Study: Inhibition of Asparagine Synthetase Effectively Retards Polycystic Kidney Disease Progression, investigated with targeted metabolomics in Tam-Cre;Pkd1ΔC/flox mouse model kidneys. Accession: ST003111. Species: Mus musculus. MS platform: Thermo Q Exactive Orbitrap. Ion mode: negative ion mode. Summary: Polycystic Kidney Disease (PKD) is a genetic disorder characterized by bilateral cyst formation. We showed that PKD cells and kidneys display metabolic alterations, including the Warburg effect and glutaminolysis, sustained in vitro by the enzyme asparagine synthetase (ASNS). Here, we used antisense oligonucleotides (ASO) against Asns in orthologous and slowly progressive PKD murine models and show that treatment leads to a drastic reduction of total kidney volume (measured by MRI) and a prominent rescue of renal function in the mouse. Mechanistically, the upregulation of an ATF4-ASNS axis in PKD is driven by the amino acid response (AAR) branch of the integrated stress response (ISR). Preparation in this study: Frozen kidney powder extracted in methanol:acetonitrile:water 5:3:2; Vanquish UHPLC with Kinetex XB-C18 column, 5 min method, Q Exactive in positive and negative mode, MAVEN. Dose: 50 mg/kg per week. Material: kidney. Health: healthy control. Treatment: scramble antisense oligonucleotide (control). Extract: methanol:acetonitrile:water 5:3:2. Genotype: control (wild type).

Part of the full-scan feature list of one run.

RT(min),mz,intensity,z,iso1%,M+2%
2.47,329.288,3.7e5,-,-,-
2.47,106.041,3.0e5,-,-,-
2.47,97.328,2.3e5,-,-,-
2.47,325.217,2.1e5,-,-,-
2.47,589.336,1.2e5,-,-,-
2.47,717.471,1.1e5,-,-,-
2.47,259.119,1.0e5,-,-,-
2.47,591.321,9.9e4,-,-,-
2.47,455.277,9.1e4,-,-,-
2.47,85.030,8.4e4,-,-,-
2.47,877.509,7.8e4,-,-,-
2.47,618.485,7.3e4,-,-,-
2.47,760.513,6.9e4,-,-,-
2.47,269.212,4.0e5,-,-,-
2.47,375.278,1.3e5,-,-,-
2.47,116.918,1.0e5,-,-,-
2.47,261.985,7.7e4,-,-,-
2.47,569.329,6.2e4,-,-,-
2.48,305.179,1.1e5,-,-,-
2.48,66.010,8.7e4,-,-,-
2.48,450.263,8.1e4,-,-,-
2.48,146.035,7.9e4,-,-,-
2.48,461.349,7.8e4,-,-,-
2.48,160.943,7.3e4,-,-,-
2.48,848.554,7.0e4,-,-,-
2.48,792.532,6.3e4,-,-,-
2.48,299.202,6.5e5,-,-,-
2.48,555.481,5.5e5,1,51,-
2.48,629.497,4.3e5,1,35,-
2.48,798.537,3.9e5,1,25,-
2.48,743.487,3.8e5,1,59,-
2.48,807.503,3.7e5,1,56,-
2.48,99.926,3.6e5,-,-,-
2.48,430.215,2.7e5,-,-,-
2.48,369.301,2.5e5,-,-,-
2.48,429.286,2.3e5,-,-,-
2.48,137.892,1.7e5,-,-,-
2.48,601.524,1.6e5,-,-,-
2.48,352.202,1.5e5,-,-,-
2.48,341.270,1.4e5,-,-,-
2.48,612.386,1.3e5,-,-,-
2.48,408.269,1.3e5,-,-,-
2.48,124.007,9.8e4,-,-,-
2.48,677.449,9.1e4,-,-,-
2.48,735.480,8.8e4,-,-,-
2.48,133.992,8.6e4,-,-,-
2.48,273.134,8.4e4,-,-,-
2.48,82.954,8.2e4,-,-,-
2.48,178.067,8.0e4,-,-,-
2.48,72.993,8.0e4,-,-,-
2.48,160.038,7.5e4,-,-,-
2.48,742.539,7.2e4,-,-,-
2.48,586.532,6.9e4,-,-,-
2.48,606.410,6.4e4,-,-,-
2.49,271.228,7.1e5,1,17,-
2.49,531.391,2.0e5,-,-,-
2.49,341.196,9.4e4,-,-,-
2.49,98.025,8.9e4,-,-,-
2.49,84.009,8.6e4,-,-,-
2.49,761.496,8.2e4,-,-,-
2.49,174.049,6.8e4,-,-,-
2.49,222.125,6.7e4,-,-,-
2.49,480.309,6.6e4,-,-,-
2.49,892.609,1.1e5,-,-,-
2.49,864.448,8.2e4,-,-,-
2.49,345.168,6.2e4,-,-,-
2.50,366.223,7.5e5,-,-,-
2.50,119.035,9.5e4,-,-,-
2.50,521.397,9.4e4,-,-,-
2.50,141.017,3.4e5,-,-,-
2.50,375.278,1.3e5,-,-,-
2.50,241.072,1.1e5,-,-,-
2.50,127.001,1.0e5,-,-,-
2.50,175.061,7.0e4,-,-,-
2.51,135.895,4.6e5,-,-,-
2.51,461.291,2.4e5,-,-,-
2.51,136.863,2.2e5,-,-,-
2.51,132.900,1.9e5,-,-,-
2.51,585.528,1.9e5,-,-,-
2.51,760.492,1.6e5,-,-,-
2.51,536.406,1.1e5,-,-,-
2.51,185.082,1.0e5,-,-,-
2.51,513.356,7.6e4,-,-,-
2.51,227.015,7.1e4,-,-,-
2.51,737.495,7.1e4,-,-,-
2.51,140.986,6.3e4,-,-,-
2.51,173.046,5.7e5,-,-,-
2.51,528.273,5.0e5,1,28,-
2.51,476.278,3.7e5,1,24,-
2.51,392.317,2.8e5,-,-,-
2.51,97.328,2.5e5,-,-,-
2.51,794.534,2.0e5,-,-,-
2.51,521.387,1.2e5,-,-,-
2.51,390.330,1.1e5,-,-,-
2.51,580.360,9.9e4,-,-,-
2.51,443.259,9.8e4,-,-,-
2.51,862.433,9.3e4,-,-,-
2.51,838.560,8.5e4,-,-,-
2.51,688.581,6.9e4,-,-,-
2.51,543.481,6.6e5,1,50,-
